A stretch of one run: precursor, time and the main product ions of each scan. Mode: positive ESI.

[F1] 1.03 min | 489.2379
Mz:143.1062 | rel:6
Mz:169.0196 | rel:5
Mz:171.0857 | rel:21
Mz:180.0890 | rel:18
Mz:187.0298 | rel:11
Mz:199.0638 | rel:8
Mz:205.0383 | rel:32
Mz:217.0753 | rel:27
Mz:219.0712 | rel:5
Mz:223.0466 | rel:5
Mz:311.1167 | rel:26
Mz:329.1270 | rel:100
Mz:330.1314 | rel:15
Mz:347.1362 | rel:5

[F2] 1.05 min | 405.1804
Mz:143.1081 | rel:9
Mz:181.0537 | rel:8
Mz:199.0642 | rel:44
Mz:217.0739 | rel:100
Mz:218.0763 | rel:10
Mz:227.0600 | rel:8
Mz:235.0521 | rel:5
Mz:235.0849 | rel:38
Mz:245.0705 | rel:67
Mz:246.0739 | rel:11
Mz:263.0789 | rel:44
Mz:264.0844 | rel:5
Mz:315.1107 | rel:9
Mz:341.1625 | rel:6

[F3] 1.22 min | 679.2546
Mz:337.1059 | rel:52
Mz:338.1078 | rel:12
Mz:365.1359 | rel:100
Mz:366.1400 | rel:22

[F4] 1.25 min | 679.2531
Mz:337.1049 | rel:55
Mz:338.1061 | rel:11
Mz:365.1364 | rel:100
Mz:366.1386 | rel:24

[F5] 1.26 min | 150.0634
Mz:77.0396 | rel:16
Mz:95.0506 | rel:34
Mz:105.0358 | rel:100
Mz:106.0476 | rel:7

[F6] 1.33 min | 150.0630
Mz:77.0401 | rel:19
Mz:95.0501 | rel:27
Mz:105.0352 | rel:100
Mz:106.0387 | rel:9

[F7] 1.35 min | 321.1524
Mz:163.0307 | rel:5
Mz:245.0081 | rel:5
Mz:303.0688 | rel:6
Mz:303.1420 | rel:100
Mz:304.1448 | rel:14
Mz:321.1516 | rel:33

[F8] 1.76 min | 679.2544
Mz:337.1061 | rel:51
Mz:338.1096 | rel:12
Mz:365.1372 | rel:100
Mz:366.1392 | rel:22

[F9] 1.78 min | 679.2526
Mz:337.1042 | rel:45
Mz:338.1087 | rel:10
Mz:365.1363 | rel:100
Mz:366.1401 | rel:27

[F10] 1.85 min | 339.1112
Mz:105.0341 | rel:26
Mz:131.0019 | rel:6
Mz:149.0117 | rel:7
Mz:163.0757 | rel:10
Mz:169.0167 | rel:5
Mz:173.0146 | rel:5
Mz:191.0235 | rel:9
Mz:247.0474 | rel:5
Mz:337.1059 | rel:100

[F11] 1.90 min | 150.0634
Mz:77.0396 | rel:16
Mz:91.0552 | rel:19
Mz:95.0499 | rel:23
Mz:105.0353 | rel:100
Mz:106.0373 | rel:5

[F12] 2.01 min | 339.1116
Mz:105.0343 | rel:17
Mz:149.0135 | rel:8
Mz:151.0089 | rel:4
Mz:163.0759 | rel:15
Mz:199.0289 | rel:7
Mz:217.0404 | rel:16
Mz:235.0496 | rel:9
Mz:247.0516 | rel:4
Mz:337.1066 | rel:100
Mz:339.1115 | rel:6

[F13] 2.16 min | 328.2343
Mz:89.0605 | rel:13
Mz:105.0342 | rel:34
Mz:133.0863 | rel:34
Mz:149.0602 | rel:100
Mz:177.1120 | rel:8
Mz:185.0485 | rel:5
Mz:203.0585 | rel:10
Mz:221.0676 | rel:5
Mz:283.1770 | rel:15

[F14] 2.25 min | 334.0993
Mz:105.0346 | rel:30
Mz:149.0604 | rel:100
Mz:150.0633 | rel:12

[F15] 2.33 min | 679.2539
Mz:337.1069 | rel:61
Mz:338.1066 | rel:8
Mz:365.1367 | rel:100
Mz:366.1428 | rel:17
Mz:367.1439 | rel:5

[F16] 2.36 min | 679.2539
Mz:337.1057 | rel:51
Mz:338.1087 | rel:12
Mz:365.1372 | rel:100
Mz:366.1424 | rel:23

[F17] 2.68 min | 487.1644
Mz:209.0800 | rel:36
Mz:210.0829 | rel:5
Mz:301.0752 | rel:100
Mz:302.0779 | rel:15
Mz:303.0753 | rel:5

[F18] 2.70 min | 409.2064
Mz:261.0639 | rel:5
Mz:391.1959 | rel:94
Mz:392.2005 | rel:15
Mz:409.2070 | rel:100

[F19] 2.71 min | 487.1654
Mz:209.0792 | rel:35
Mz:211.0949 | rel:6
Mz:281.1372 | rel:12
Mz:301.0746 | rel:100
Mz:302.0781 | rel:13
Mz:303.0690 | rel:5

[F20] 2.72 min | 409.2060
Mz:391.1957 | rel:100
Mz:392.2000 | rel:15
Mz:407.1913 | rel:20
Mz:409.2059 | rel:99

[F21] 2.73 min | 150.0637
Mz:77.0407 | rel:24
Mz:91.0553 | rel:5
Mz:95.0504 | rel:33
Mz:105.0355 | rel:100
Mz:106.0484 | rel:6

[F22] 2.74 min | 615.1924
Mz:283.1143 | rel:5
Mz:301.0727 | rel:12
Mz:337.1056 | rel:100
Mz:338.1106 | rel:20
Mz:339.1105 | rel:4
Mz:409.1816 | rel:5

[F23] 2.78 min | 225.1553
Mz:95.0595 | rel:11
Mz:96.0695 | rel:34
Mz:99.0474 | rel:7
Mz:105.0374 | rel:13
Mz:109.0751 | rel:19
Mz:117.0718 | rel:7
Mz:121.0671 | rel:5
Mz:123.0952 | rel:6
Mz:179.1560 | rel:31
Mz:197.0146 | rel:8
Mz:206.1183 | rel:9
Mz:207.1488 | rel:100
Mz:208.1528 | rel:12
Mz:215.0239 | rel:10

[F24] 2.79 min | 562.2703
Mz:151.0416 | rel:11
Mz:209.1324 | rel:8
Mz:227.1444 | rel:10
Mz:251.1275 | rel:8
Mz:283.1536 | rel:18
Mz:303.0880 | rel:100
Mz:304.0908 | rel:7
Mz:317.2273 | rel:12
Mz:335.2392 | rel:28
Mz:336.2438 | rel:7
Mz:337.1084 | rel:14
Mz:398.2690 | rel:10
Mz:410.2705 | rel:29
Mz:428.2850 | rel:11

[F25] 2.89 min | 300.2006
Mz:84.0816 | rel:16
Mz:99.0438 | rel:31
Mz:102.0924 | rel:19
Mz:115.0399 | rel:29
Mz:123.1167 | rel:32
Mz:126.0563 | rel:13
Mz:143.0948 | rel:74
Mz:145.0498 | rel:68
Mz:159.0649 | rel:70
Mz:202.1082 | rel:100
Mz:203.1122 | rel:16
Mz:216.1242 | rel:90
Mz:227.1397 | rel:21
Mz:245.1527 | rel:32

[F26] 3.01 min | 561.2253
Mz:213.0437 | rel:9
Mz:231.0550 | rel:39
Mz:249.0657 | rel:73
Mz:250.0680 | rel:7
Mz:387.1352 | rel:100
Mz:388.1382 | rel:18
Mz:405.1454 | rel:6

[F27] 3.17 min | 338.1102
Mz:95.0889 | rel:18
Mz:123.0458 | rel:23
Mz:131.0027 | rel:22
Mz:181.0474 | rel:19
Mz:233.0735 | rel:29
Mz:323.1931 | rel:32
Mz:338.1108 | rel:100

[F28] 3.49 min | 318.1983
Mz:89.0609 | rel:16
Mz:99.0454 | rel:13
Mz:105.0345 | rel:52
Mz:106.0382 | rel:25
Mz:124.0826 | rel:9
Mz:133.0864 | rel:10
Mz:145.0994 | rel:8
Mz:149.0604 | rel:100
Mz:150.0641 | rel:93
Mz:151.0659 | rel:8
Mz:167.0326 | rel:15
Mz:226.0725 | rel:8
Mz:241.0997 | rel:22
Mz:247.0867 | rel:9

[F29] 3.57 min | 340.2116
Mz:89.0610 | rel:25
Mz:102.0678 | rel:9
Mz:105.0347 | rel:100
Mz:105.0724 | rel:8
Mz:109.0655 | rel:6
Mz:124.0832 | rel:6
Mz:133.0856 | rel:14
Mz:147.0444 | rel:10
Mz:149.0970 | rel:7
Mz:162.0649 | rel:6
Mz:163.0766 | rel:63
Mz:181.0512 | rel:12
Mz:267.1569 | rel:12
Mz:338.1101 | rel:15

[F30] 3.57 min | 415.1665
Mz:167.0709 | rel:4
Mz:173.0590 | rel:6
Mz:189.0454 | rel:6
Mz:205.0864 | rel:5
Mz:209.0486 | rel:7
Mz:217.0866 | rel:5
Mz:227.0591 | rel:26
Mz:245.0705 | rel:78
Mz:246.0735 | rel:10
Mz:263.0818 | rel:100
Mz:264.0846 | rel:10
Mz:281.0897 | rel:8
Mz:415.1663 | rel:7

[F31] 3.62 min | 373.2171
Mz:89.0616 | rel:100
Mz:109.1019 | rel:57
Mz:119.0859 | rel:22
Mz:123.0816 | rel:31
Mz:133.0868 | rel:84
Mz:135.1169 | rel:70
Mz:137.0612 | rel:21
Mz:137.0970 | rel:32
Mz:149.0602 | rel:84
Mz:151.1481 | rel:27
Mz:175.1492 | rel:35
Mz:177.1114 | rel:35
Mz:193.1607 | rel:52
Mz:211.1695 | rel:43

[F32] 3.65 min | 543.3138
Mz:84.0829 | rel:5
Mz:130.0871 | rel:31
Mz:382.3124 | rel:7
Mz:445.3455 | rel:100
Mz:446.3484 | rel:31
Mz:463.3564 | rel:11
Mz:543.3143 | rel:39

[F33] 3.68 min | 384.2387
Mz:73.0312 | rel:27
Mz:80.0573 | rel:15
Mz:87.0444 | rel:15
Mz:89.0612 | rel:100
Mz:102.0693 | rel:20
Mz:124.0770 | rel:15
Mz:133.0872 | rel:55
Mz:149.0956 | rel:12
Mz:156.1376 | rel:11
Mz:177.1141 | rel:25
Mz:178.1214 | rel:13
Mz:183.1475 | rel:18
Mz:205.1318 | rel:41
Mz:247.0862 | rel:21

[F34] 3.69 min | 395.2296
Mz:73.0310 | rel:12
Mz:89.0615 | rel:100
Mz:118.0645 | rel:11
Mz:124.0856 | rel:12
Mz:133.0870 | rel:61
Mz:144.0747 | rel:11
Mz:160.1124 | rel:13
Mz:177.1135 | rel:27
Mz:204.0442 | rel:17
Mz:204.1021 | rel:22
Mz:255.1154 | rel:17
Mz:393.1600 | rel:19
Mz:393.1959 | rel:14
Mz:393.2256 | rel:19

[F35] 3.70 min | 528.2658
Mz:126.0227 | rel:100
Mz:197.1333 | rel:18
Mz:223.1484 | rel:18
Mz:241.1605 | rel:21
Mz:319.1537 | rel:33
Mz:321.1689 | rel:21
Mz:331.2082 | rel:51
Mz:333.2209 | rel:21
Mz:349.2195 | rel:55
Mz:350.2190 | rel:18
Mz:351.2325 | rel:26
Mz:367.2305 | rel:45
Mz:474.2348 | rel:26
Mz:510.2596 | rel:18

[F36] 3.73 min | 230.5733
Mz:77.0410 | rel:7
Mz:95.0504 | rel:11
Mz:105.0350 | rel:100
Mz:106.0386 | rel:8
Mz:149.0605 | rel:42
Mz:150.0641 | rel:7
Mz:160.9922 | rel:11
Mz:163.0289 | rel:5
Mz:179.0028 | rel:26
Mz:197.0132 | rel:47
Mz:198.0164 | rel:5
Mz:215.0239 | rel:66
Mz:216.0266 | rel:6

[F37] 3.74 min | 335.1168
Mz:105.0347 | rel:85
Mz:106.0383 | rel:9
Mz:149.0609 | rel:20
Mz:160.9921 | rel:9
Mz:163.0291 | rel:20
Mz:179.0028 | rel:20
Mz:181.0394 | rel:15
Mz:197.0132 | rel:36
Mz:207.0550 | rel:15
Mz:215.0239 | rel:58
Mz:225.0659 | rel:9
Mz:230.0714 | rel:100
Mz:267.0557 | rel:33
Mz:285.0666 | rel:48

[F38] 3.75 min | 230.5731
Mz:77.0408 | rel:6
Mz:95.0504 | rel:12
Mz:105.0349 | rel:100
Mz:106.0383 | rel:10
Mz:117.0024 | rel:4
Mz:149.0609 | rel:48
Mz:150.0637 | rel:7
Mz:160.9919 | rel:12
Mz:179.0030 | rel:26
Mz:197.0132 | rel:45
Mz:198.0167 | rel:5
Mz:215.0238 | rel:66
Mz:216.0269 | rel:5

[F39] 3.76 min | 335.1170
Mz:105.0348 | rel:100
Mz:145.0182 | rel:10
Mz:149.0603 | rel:28
Mz:160.9921 | rel:12
Mz:163.0287 | rel:21
Mz:179.0028 | rel:21
Mz:181.0389 | rel:18
Mz:197.0136 | rel:40
Mz:207.0546 | rel:16
Mz:215.0235 | rel:67
Mz:225.0663 | rel:11
Mz:230.0715 | rel:100
Mz:267.0557 | rel:38
Mz:285.0664 | rel:56

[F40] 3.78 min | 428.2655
Mz:58.0462 | rel:7
Mz:73.0302 | rel:34
Mz:80.0570 | rel:19
Mz:87.0449 | rel:12
Mz:89.0609 | rel:100
Mz:90.0651 | rel:8
Mz:102.0685 | rel:23
Mz:105.0351 | rel:19
Mz:124.0821 | rel:22
Mz:133.0874 | rel:68
Mz:146.0930 | rel:6
Mz:177.1131 | rel:28
Mz:229.0456 | rel:14
Mz:233.0788 | rel:26

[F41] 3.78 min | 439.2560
Mz:73.0300 | rel:4
Mz:89.0614 | rel:25
Mz:133.0868 | rel:24
Mz:177.1127 | rel:10
Mz:231.1004 | rel:6
Mz:233.0796 | rel:100
Mz:234.0815 | rel:4
Mz:283.0289 | rel:6
Mz:437.2532 | rel:5

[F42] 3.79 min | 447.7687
Mz:89.0611 | rel:83
Mz:133.0867 | rel:100
Mz:144.0786 | rel:28
Mz:177.1124 | rel:53
Mz:196.0869 | rel:15
Mz:207.0557 | rel:16
Mz:233.0791 | rel:42
Mz:234.0835 | rel:36
Mz:235.0851 | rel:23
Mz:240.1118 | rel:14
Mz:251.0843 | rel:17
Mz:262.1248 | rel:13
Mz:277.0994 | rel:19
Mz:425.2259 | rel:22

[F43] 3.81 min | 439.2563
Mz:89.0606 | rel:19
Mz:102.0688 | rel:4
Mz:133.0867 | rel:19
Mz:149.0589 | rel:4
Mz:177.1152 | rel:8
Mz:231.1011 | rel:11
Mz:233.0800 | rel:100
Mz:283.0281 | rel:4
Mz:299.1396 | rel:6
Mz:333.2246 | rel:8
Mz:351.2335 | rel:6
Mz:437.2516 | rel:19

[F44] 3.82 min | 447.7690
Mz:73.0295 | rel:19
Mz:80.0555 | rel:28
Mz:89.0607 | rel:100
Mz:102.0698 | rel:36
Mz:124.0826 | rel:32
Mz:133.0870 | rel:82
Mz:177.1121 | rel:24
Mz:233.0770 | rel:27
Mz:234.0832 | rel:14
Mz:235.0834 | rel:13
Mz:237.1093 | rel:10
Mz:259.1169 | rel:32
Mz:445.2460 | rel:34
Mz:446.2509 | rel:13

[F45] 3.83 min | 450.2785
Mz:73.0295 | rel:24
Mz:80.0557 | rel:18
Mz:87.0455 | rel:16
Mz:89.0613 | rel:99
Mz:90.0644 | rel:8
Mz:102.0696 | rel:25
Mz:124.0820 | rel:16
Mz:133.0872 | rel:100
Mz:177.1130 | rel:23
Mz:227.1205 | rel:6
Mz:233.0811 | rel:10
Mz:237.1107 | rel:6
Mz:275.0847 | rel:7
Mz:447.2321 | rel:7

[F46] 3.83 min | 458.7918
Mz:73.0306 | rel:8
Mz:80.0566 | rel:11
Mz:87.0459 | rel:13
Mz:89.0613 | rel:100
Mz:102.0695 | rel:20
Mz:124.0826 | rel:10
Mz:131.0717 | rel:6
Mz:133.0872 | rel:100
Mz:144.0784 | rel:7
Mz:155.1013 | rel:6
Mz:177.1134 | rel:34
Mz:233.0809 | rel:16
Mz:247.0918 | rel:5
Mz:251.1627 | rel:15

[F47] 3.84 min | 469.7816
Mz:89.0611 | rel:93
Mz:102.0693 | rel:20
Mz:124.0813 | rel:10
Mz:133.0868 | rel:100
Mz:144.0773 | rel:29
Mz:166.0909 | rel:18
Mz:177.1128 | rel:50
Mz:233.0737 | rel:11
Mz:251.0802 | rel:12
Mz:277.0981 | rel:16
Mz:344.1754 | rel:12
Mz:447.2396 | rel:22
Mz:467.2303 | rel:15
Mz:467.2647 | rel:17

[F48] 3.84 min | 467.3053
Mz:89.0611 | rel:84
Mz:102.0690 | rel:15
Mz:105.0362 | rel:10
Mz:133.0868 | rel:100
Mz:134.0883 | rel:10
Mz:144.0789 | rel:32
Mz:177.1131 | rel:51
Mz:233.0752 | rel:13
Mz:251.0814 | rel:16
Mz:262.1276 | rel:10
Mz:277.0991 | rel:10
Mz:447.2355 | rel:13
Mz:447.7449 | rel:12
Mz:465.2470 | rel:21

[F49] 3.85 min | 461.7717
Mz:73.0301 | rel:8
Mz:80.0566 | rel:10
Mz:87.0420 | rel:9
Mz:89.0614 | rel:100
Mz:102.0701 | rel:9
Mz:124.0813 | rel:12
Mz:133.0871 | rel:86
Mz:150.0602 | rel:11
Mz:177.1120 | rel:33
Mz:221.1413 | rel:15
Mz:233.0796 | rel:42
Mz:249.1483 | rel:16
Mz:251.1634 | rel:24
Mz:299.1408 | rel:9

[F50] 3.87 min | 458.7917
Mz:89.0619 | rel:20
Mz:102.0685 | rel:10
Mz:123.0803 | rel:9
Mz:124.0822 | rel:7
Mz:125.0950 | rel:7
Mz:133.0873 | rel:39
Mz:135.0823 | rel:7
Mz:163.0726 | rel:7
Mz:177.1130 | rel:13
Mz:233.0789 | rel:100
Mz:234.0809 | rel:12
Mz:249.1498 | rel:21
Mz:251.1583 | rel:11
Mz:263.0816 | rel:11

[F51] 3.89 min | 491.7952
Mz:89.0610 | rel:74
Mz:102.0693 | rel:11
Mz:124.0820 | rel:18
Mz:133.0868 | rel:100
Mz:144.0774 | rel:29
Mz:166.0927 | rel:12
Mz:177.1139 | rel:47
Mz:221.1381 | rel:16
Mz:251.0810 | rel:10
Mz:277.0981 | rel:13
Mz:303.1430 | rel:21
Mz:469.2504 | rel:10
Mz:475.1748 | rel:14
Mz:489.2685 | rel:17

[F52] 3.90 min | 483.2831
Mz:89.0610 | rel:77
Mz:133.0865 | rel:100
Mz:177.1132 | rel:44
Mz:197.1327 | rel:15
Mz:209.1330 | rel:20
Mz:227.1440 | rel:22
Mz:269.1911 | rel:16
Mz:305.2125 | rel:33
Mz:317.2282 | rel:28
Mz:335.2393 | rel:73
Mz:353.2489 | rel:16
Mz:410.2725 | rel:40
Mz:411.2796 | rel:15
Mz:428.2828 | rel:24

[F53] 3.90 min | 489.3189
Mz:80.0569 | rel:12
Mz:89.0605 | rel:61
Mz:124.0833 | rel:13
Mz:133.0869 | rel:100
Mz:144.0795 | rel:18
Mz:155.1023 | rel:10
Mz:177.1135 | rel:42
Mz:233.0749 | rel:11
Mz:241.1318 | rel:11
Mz:277.0973 | rel:10
Mz:281.1786 | rel:10
Mz:303.1447 | rel:24
Mz:469.2560 | rel:11
Mz:475.1758 | rel:26

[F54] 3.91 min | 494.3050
Mz:73.0306 | rel:24
Mz:80.0574 | rel:18
Mz:87.0459 | rel:13
Mz:89.0614 | rel:97
Mz:102.0689 | rel:30
Mz:124.0825 | rel:26
Mz:133.0869 | rel:100
Mz:155.1008 | rel:11
Mz:177.1130 | rel:29
Mz:241.1350 | rel:27
Mz:299.1415 | rel:10
Mz:475.1742 | rel:41
Mz:491.2651 | rel:14
Mz:491.7674 | rel:13

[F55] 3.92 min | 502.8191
Mz:73.0309 | rel:6
Mz:80.0559 | rel:7
Mz:87.0455 | rel:9
Mz:89.0611 | rel:70
Mz:90.0641 | rel:4
Mz:102.0688 | rel:15
Mz:124.0813 | rel:14
Mz:133.0869 | rel:100
Mz:144.0780 | rel:11
Mz:146.0951 | rel:7
Mz:155.1008 | rel:5
Mz:166.0922 | rel:5
Mz:177.1130 | rel:44
Mz:221.1387 | rel:8

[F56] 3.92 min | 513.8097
Mz:87.0451 | rel:6
Mz:89.0611 | rel:66
Mz:102.0680 | rel:10
Mz:124.0822 | rel:10
Mz:133.0866 | rel:100
Mz:134.0905 | rel:8
Mz:144.0777 | rel:30
Mz:155.1012 | rel:8
Mz:166.0916 | rel:9
Mz:177.1130 | rel:52
Mz:188.1046 | rel:7
Mz:218.0999 | rel:6
Mz:221.1398 | rel:14
Mz:491.2641 | rel:9

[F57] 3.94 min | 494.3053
Mz:73.0303 | rel:25
Mz:80.0566 | rel:13
Mz:87.0446 | rel:11
Mz:89.0613 | rel:100
Mz:102.0689 | rel:26
Mz:124.0820 | rel:20
Mz:133.0864 | rel:87
Mz:177.1137 | rel:23
Mz:227.1194 | rel:7
Mz:241.1346 | rel:31
Mz:299.1404 | rel:10
Mz:475.1751 | rel:38
Mz:476.1764 | rel:11
Mz:491.2732 | rel:8

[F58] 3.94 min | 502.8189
Mz:80.0555 | rel:10
Mz:87.0456 | rel:8
Mz:89.0616 | rel:90
Mz:102.0690 | rel:23
Mz:124.0821 | rel:16
Mz:131.0734 | rel:8
Mz:133.0868 | rel:100
Mz:144.0788 | rel:7
Mz:155.1000 | rel:14
Mz:166.0918 | rel:9
Mz:177.1130 | rel:45
Mz:221.1388 | rel:9
Mz:500.2629 | rel:12
Mz:501.2699 | rel:11

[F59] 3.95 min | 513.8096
Mz:73.0313 | rel:14
Mz:80.0566 | rel:14
Mz:87.0457 | rel:9
Mz:89.0613 | rel:77
Mz:102.0688 | rel:29
Mz:124.0816 | rel:25
Mz:133.0871 | rel:100
Mz:144.0785 | rel:10
Mz:146.0963 | rel:10
Mz:155.1000 | rel:11
Mz:177.1132 | rel:39
Mz:211.1706 | rel:5
Mz:221.1400 | rel:9
Mz:305.1339 | rel:7

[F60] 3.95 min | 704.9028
Mz:89.0613 | rel:35
Mz:124.0815 | rel:7
Mz:133.0872 | rel:100
Mz:134.0904 | rel:9
Mz:144.0780 | rel:23
Mz:146.0958 | rel:8
Mz:155.0998 | rel:11
Mz:166.0924 | rel:16
Mz:175.0986 | rel:7
Mz:177.1134 | rel:46
Mz:188.1042 | rel:13
Mz:210.1185 | rel:7
Mz:221.1404 | rel:18
Mz:623.3431 | rel:8

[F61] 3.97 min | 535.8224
Mz:87.0458 | rel:7
Mz:89.0613 | rel:60
Mz:102.0685 | rel:8
Mz:124.0821 | rel:8
Mz:133.0870 | rel:100
Mz:134.0910 | rel:6
Mz:144.0786 | rel:32
Mz:155.1000 | rel:8
Mz:166.0912 | rel:17
Mz:177.1134 | rel:48
Mz:188.1040 | rel:9
Mz:221.1400 | rel:15
Mz:277.0995 | rel:5
Mz:513.2800 | rel:5

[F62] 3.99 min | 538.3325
Mz:73.0305 | rel:13
Mz:80.0567 | rel:14
Mz:87.0455 | rel:12
Mz:89.0614 | rel:84
Mz:102.0696 | rel:28
Mz:124.0821 | rel:27
Mz:133.0872 | rel:100
Mz:134.0907 | rel:6
Mz:144.0783 | rel:5
Mz:146.0954 | rel:9
Mz:155.1010 | rel:11
Mz:177.1136 | rel:30
Mz:535.2935 | rel:13
Mz:535.7946 | rel:8

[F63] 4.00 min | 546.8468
Mz:80.0569 | rel:6
Mz:87.0460 | rel:8
Mz:89.0614 | rel:70
Mz:102.0689 | rel:14
Mz:124.0823 | rel:13
Mz:133.0871 | rel:100
Mz:134.0907 | rel:7
Mz:144.0784 | rel:14
Mz:146.0953 | rel:7
Mz:155.1015 | rel:11
Mz:166.0915 | rel:6
Mz:177.1136 | rel:46
Mz:221.1396 | rel:11
Mz:337.1076 | rel:23

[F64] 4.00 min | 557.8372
Mz:87.0454 | rel:6
Mz:89.0616 | rel:68
Mz:102.0692 | rel:11
Mz:124.0821 | rel:9
Mz:131.0712 | rel:5
Mz:133.0871 | rel:100
Mz:134.0910 | rel:8
Mz:144.0783 | rel:33
Mz:155.1007 | rel:8
Mz:166.0914 | rel:21
Mz:177.1135 | rel:52
Mz:178.1171 | rel:5
Mz:188.1048 | rel:11
Mz:221.1407 | rel:17

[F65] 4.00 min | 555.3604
Mz:87.0460 | rel:8
Mz:89.0611 | rel:62
Mz:102.0698 | rel:10
Mz:124.0813 | rel:11
Mz:133.0872 | rel:100
Mz:134.0908 | rel:5
Mz:144.0785 | rel:32
Mz:146.0955 | rel:7
Mz:155.1010 | rel:8
Mz:166.0918 | rel:18
Mz:175.0969 | rel:6
Mz:177.1138 | rel:60
Mz:188.1042 | rel:8
Mz:221.1397 | rel:17

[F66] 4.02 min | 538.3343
Mz:73.0310 | rel:19
Mz:80.0565 | rel:22
Mz:87.0458 | rel:13
Mz:89.0616 | rel:86
Mz:90.0651 | rel:7
Mz:102.0692 | rel:31
Mz:111.0745 | rel:6
Mz:124.0823 | rel:23
Mz:131.0719 | rel:6
Mz:133.0879 | rel:100
Mz:134.0911 | rel:6
Mz:146.0947 | rel:7
Mz:155.1007 | rel:8
Mz:177.1137 | rel:31

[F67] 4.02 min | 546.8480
Mz:80.0567 | rel:7
Mz:87.0459 | rel:10
Mz:89.0615 | rel:73
Mz:102.0694 | rel:15
Mz:124.0822 | rel:17
Mz:133.0876 | rel:100
Mz:134.0913 | rel:6
Mz:144.0786 | rel:13
Mz:155.1012 | rel:7
Mz:177.1137 | rel:46
Mz:221.1401 | rel:9
Mz:233.0810 | rel:10
Mz:337.1084 | rel:53
Mz:338.1123 | rel:8

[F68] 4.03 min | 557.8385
Mz:73.0306 | rel:7
Mz:80.0568 | rel:10
Mz:87.0459 | rel:10
Mz:89.0616 | rel:67
Mz:102.0693 | rel:25
Mz:124.0823 | rel:22
Mz:133.0876 | rel:100
Mz:134.0910 | rel:5
Mz:144.0783 | rel:11
Mz:146.0953 | rel:9
Mz:155.1013 | rel:9
Mz:166.0916 | rel:6
Mz:177.1139 | rel:38
Mz:221.1402 | rel:8

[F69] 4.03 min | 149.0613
Mz:77.0407 | rel:18
Mz:95.0507 | rel:25
Mz:105.0364 | rel:100
Mz:106.0395 | rel:8
Mz:149.0609 | rel:16

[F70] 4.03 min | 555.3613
Mz:73.0308 | rel:9
Mz:80.0567 | rel:13
Mz:87.0458 | rel:12
Mz:89.0615 | rel:69
Mz:102.0695 | rel:29
Mz:124.0816 | rel:18
Mz:133.0876 | rel:100
Mz:144.0793 | rel:16
Mz:146.0952 | rel:7
Mz:148.0059 | rel:4
Mz:155.1005 | rel:9
Mz:166.0922 | rel:9
Mz:177.1138 | rel:35
Mz:221.1405 | rel:9

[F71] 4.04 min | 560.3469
Mz:73.0307 | rel:11
Mz:80.0566 | rel:15
Mz:87.0455 | rel:11
Mz:89.0613 | rel:80
Mz:102.0692 | rel:29
Mz:124.0823 | rel:28
Mz:133.0874 | rel:100
Mz:134.0906 | rel:7
Mz:146.0954 | rel:10
Mz:155.1005 | rel:10
Mz:177.1136 | rel:31
Mz:221.1408 | rel:5
Mz:222.0596 | rel:6
Mz:545.2723 | rel:5

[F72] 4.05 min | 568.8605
Mz:80.0564 | rel:7
Mz:87.0460 | rel:10
Mz:89.0614 | rel:68
Mz:102.0694 | rel:15
Mz:124.0815 | rel:13
Mz:131.0714 | rel:5
Mz:133.0871 | rel:100
Mz:134.0907 | rel:6
Mz:144.0790 | rel:15
Mz:146.0957 | rel:7
Mz:155.1013 | rel:12
Mz:166.0921 | rel:9
Mz:177.1136 | rel:48
Mz:221.1403 | rel:13

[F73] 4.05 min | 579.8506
Mz:87.0462 | rel:7
Mz:89.0612 | rel:57
Mz:102.0695 | rel:10
Mz:124.0823 | rel:12
Mz:131.0713 | rel:5
Mz:133.0872 | rel:100
Mz:134.0909 | rel:6
Mz:144.0786 | rel:31
Mz:146.0956 | rel:6
Mz:155.1008 | rel:9
Mz:166.0914 | rel:18
Mz:177.1136 | rel:49
Mz:188.1060 | rel:8
Mz:221.1409 | rel:14

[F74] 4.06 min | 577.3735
Mz:87.0457 | rel:8
Mz:89.0614 | rel:58
Mz:102.0695 | rel:12
Mz:124.0818 | rel:13
Mz:133.0871 | rel:100
Mz:134.0903 | rel:6
Mz:144.0786 | rel:25
Mz:146.0955 | rel:7
Mz:155.1009 | rel:9
Mz:166.0919 | rel:15
Mz:177.1135 | rel:50
Mz:188.1051 | rel:7
Mz:221.1403 | rel:14
Mz:365.1408 | rel:9

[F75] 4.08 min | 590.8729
Mz:80.0568 | rel:6
Mz:87.0459 | rel:8
Mz:89.0615 | rel:59
Mz:102.0692 | rel:12
Mz:124.0824 | rel:13
Mz:131.0719 | rel:5
Mz:133.0872 | rel:100
Mz:134.0904 | rel:6
Mz:144.0784 | rel:16
Mz:146.0954 | rel:6
Mz:155.1008 | rel:10
Mz:166.0913 | rel:10
Mz:177.1136 | rel:49
Mz:221.1407 | rel:13

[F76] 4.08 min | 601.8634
Mz:87.0459 | rel:6
Mz:89.0613 | rel:55
Mz:102.0693 | rel:8
Mz:124.0821 | rel:7
Mz:131.0718 | rel:5
Mz:133.0872 | rel:100
Mz:134.0909 | rel:7
Mz:144.0784 | rel:38
Mz:155.1010 | rel:7
Mz:166.0916 | rel:25
Mz:177.1135 | rel:54
Mz:188.1048 | rel:14
Mz:210.1183 | rel:5
Mz:221.1399 | rel:17

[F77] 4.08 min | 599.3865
Mz:87.0461 | rel:7
Mz:89.0614 | rel:53
Mz:102.0689 | rel:8
Mz:124.0823 | rel:8
Mz:131.0720 | rel:5
Mz:133.0873 | rel:100
Mz:134.0909 | rel:5
Mz:144.0786 | rel:31
Mz:146.0951 | rel:5
Mz:155.1008 | rel:9
Mz:166.0921 | rel:21
Mz:177.1137 | rel:52
Mz:188.1049 | rel:10
Mz:221.1405 | rel:16

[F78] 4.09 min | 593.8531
Mz:80.0568 | rel:5
Mz:87.0461 | rel:10
Mz:89.0614 | rel:67
Mz:102.0693 | rel:12
Mz:124.0819 | rel:13
Mz:131.0710 | rel:5
Mz:133.0871 | rel:100
Mz:134.0906 | rel:7
Mz:144.0785 | rel:20
Mz:146.0953 | rel:6
Mz:155.1009 | rel:10
Mz:166.0918 | rel:11
Mz:177.1137 | rel:45
Mz:221.1401 | rel:11

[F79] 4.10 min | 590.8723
Mz:80.0573 | rel:7
Mz:87.0461 | rel:7
Mz:89.0613 | rel:71
Mz:102.0690 | rel:13
Mz:124.0822 | rel:15
Mz:131.0709 | rel:6
Mz:133.0870 | rel:100
Mz:134.0900 | rel:8
Mz:144.0783 | rel:18
Mz:146.0949 | rel:9
Mz:155.1004 | rel:9
Mz:166.0916 | rel:8
Mz:177.1132 | rel:48
Mz:221.1399 | rel:12

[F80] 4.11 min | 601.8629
Mz:73.0306 | rel:8
Mz:80.0565 | rel:11
Mz:87.0457 | rel:9
Mz:89.0613 | rel:64
Mz:102.0690 | rel:25
Mz:124.0819 | rel:24
Mz:131.0712 | rel:5
Mz:133.0871 | rel:100
Mz:144.0782 | rel:6
Mz:146.0950 | rel:10
Mz:155.1007 | rel:12
Mz:166.0914 | rel:5
Mz:177.1134 | rel:38
Mz:221.1397 | rel:7

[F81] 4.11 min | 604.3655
Mz:73.0306 | rel:7
Mz:80.0566 | rel:11
Mz:87.0458 | rel:11
Mz:89.0612 | rel:60
Mz:102.0690 | rel:26
Mz:124.0819 | rel:25
Mz:131.0715 | rel:5
Mz:133.0870 | rel:100
Mz:134.0901 | rel:7
Mz:146.0951 | rel:12
Mz:155.1004 | rel:13
Mz:177.1136 | rel:37
Mz:221.1397 | rel:5
Mz:601.3317 | rel:5

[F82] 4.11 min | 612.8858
Mz:87.0458 | rel:8
Mz:89.0613 | rel:58
Mz:102.0690 | rel:12
Mz:124.0820 | rel:13
Mz:131.0714 | rel:6
Mz:133.0870 | rel:100
Mz:134.0903 | rel:6
Mz:144.0784 | rel:16
Mz:146.0952 | rel:7
Mz:155.1005 | rel:11
Mz:166.0916 | rel:8
Mz:175.0977 | rel:5
Mz:177.1134 | rel:47
Mz:221.1398 | rel:13

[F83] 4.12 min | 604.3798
Mz:73.0318 | rel:8
Mz:80.0575 | rel:12
Mz:87.0466 | rel:11
Mz:89.0622 | rel:67
Mz:102.0703 | rel:26
Mz:111.0753 | rel:4
Mz:124.0834 | rel:26
Mz:131.0724 | rel:4
Mz:133.0886 | rel:100
Mz:134.0920 | rel:5
Mz:146.0966 | rel:11
Mz:155.1022 | rel:12
Mz:177.1154 | rel:32
Mz:221.1415 | rel:5

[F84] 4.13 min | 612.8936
Mz:80.0576 | rel:5
Mz:87.0467 | rel:8
Mz:89.0624 | rel:61
Mz:102.0701 | rel:12
Mz:124.0830 | rel:14
Mz:133.0887 | rel:100
Mz:134.0924 | rel:6
Mz:144.0797 | rel:18
Mz:146.0973 | rel:7
Mz:155.1026 | rel:10
Mz:166.0939 | rel:9
Mz:177.1153 | rel:48
Mz:188.1063 | rel:5
Mz:221.1425 | rel:13

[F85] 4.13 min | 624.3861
Mz:89.0623 | rel:15
Mz:102.0702 | rel:4
Mz:124.0835 | rel:5
Mz:133.0887 | rel:27
Mz:177.1158 | rel:12
Mz:540.0171 | rel:11
Mz:622.0419 | rel:100

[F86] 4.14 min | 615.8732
Mz:80.0574 | rel:5
Mz:87.0468 | rel:10
Mz:89.0623 | rel:69
Mz:102.0706 | rel:14
Mz:124.0836 | rel:13
Mz:133.0884 | rel:100
Mz:134.0919 | rel:8
Mz:144.0800 | rel:21
Mz:146.0967 | rel:6
Mz:155.1023 | rel:7
Mz:166.0934 | rel:12
Mz:177.1153 | rel:51
Mz:188.1069 | rel:6
Mz:221.1424 | rel:13

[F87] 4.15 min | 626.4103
Mz:73.0334 | rel:9
Mz:80.0601 | rel:11
Mz:87.0490 | rel:10
Mz:89.0648 | rel:68
Mz:102.0732 | rel:26
Mz:124.0870 | rel:25
Mz:133.0923 | rel:100
Mz:134.0953 | rel:7
Mz:146.1010 | rel:12
Mz:155.1069 | rel:13
Mz:177.1204 | rel:37
Mz:221.1486 | rel:6
Mz:623.0611 | rel:29
Mz:624.0645 | rel:8

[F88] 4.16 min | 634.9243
Mz:80.0598 | rel:5
Mz:87.0494 | rel:9
Mz:89.0648 | rel:61
Mz:102.0731 | rel:12
Mz:124.0869 | rel:14
Mz:131.0768 | rel:5
Mz:133.0924 | rel:100
Mz:134.0956 | rel:7
Mz:144.0841 | rel:14
Mz:146.1010 | rel:7
Mz:155.1069 | rel:12
Mz:166.0981 | rel:9
Mz:177.1204 | rel:48
Mz:221.1484 | rel:13

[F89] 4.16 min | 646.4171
Mz:87.0490 | rel:8
Mz:89.0648 | rel:55
Mz:102.0730 | rel:13
Mz:124.0868 | rel:15
Mz:133.0922 | rel:100
Mz:134.0952 | rel:7
Mz:144.0838 | rel:25
Mz:146.1012 | rel:7
Mz:155.1069 | rel:12
Mz:166.0981 | rel:17
Mz:175.1045 | rel:5
Mz:177.1204 | rel:51
Mz:188.1118 | rel:9
Mz:221.1490 | rel:14

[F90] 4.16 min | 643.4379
Mz:87.0491 | rel:6
Mz:89.0647 | rel:58
Mz:102.0728 | rel:11
Mz:124.0870 | rel:12
Mz:131.0764 | rel:5
Mz:133.0924 | rel:100
Mz:134.0960 | rel:6
Mz:144.0839 | rel:27
Mz:146.1012 | rel:7
Mz:155.1070 | rel:11
Mz:166.0980 | rel:19
Mz:177.1204 | rel:51
Mz:188.1123 | rel:9
Mz:221.1487 | rel:17

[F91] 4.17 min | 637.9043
Mz:87.0492 | rel:6
Mz:89.0647 | rel:63
Mz:102.0728 | rel:12
Mz:124.0871 | rel:12
Mz:131.0761 | rel:6
Mz:133.0923 | rel:100
Mz:134.0958 | rel:7
Mz:144.0838 | rel:18
Mz:146.1008 | rel:6
Mz:155.1064 | rel:11
Mz:166.0981 | rel:11
Mz:177.1202 | rel:48
Mz:188.1125 | rel:6
Mz:221.1485 | rel:15

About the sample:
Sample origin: Homo sapiens
Mass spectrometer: maXis
Preparation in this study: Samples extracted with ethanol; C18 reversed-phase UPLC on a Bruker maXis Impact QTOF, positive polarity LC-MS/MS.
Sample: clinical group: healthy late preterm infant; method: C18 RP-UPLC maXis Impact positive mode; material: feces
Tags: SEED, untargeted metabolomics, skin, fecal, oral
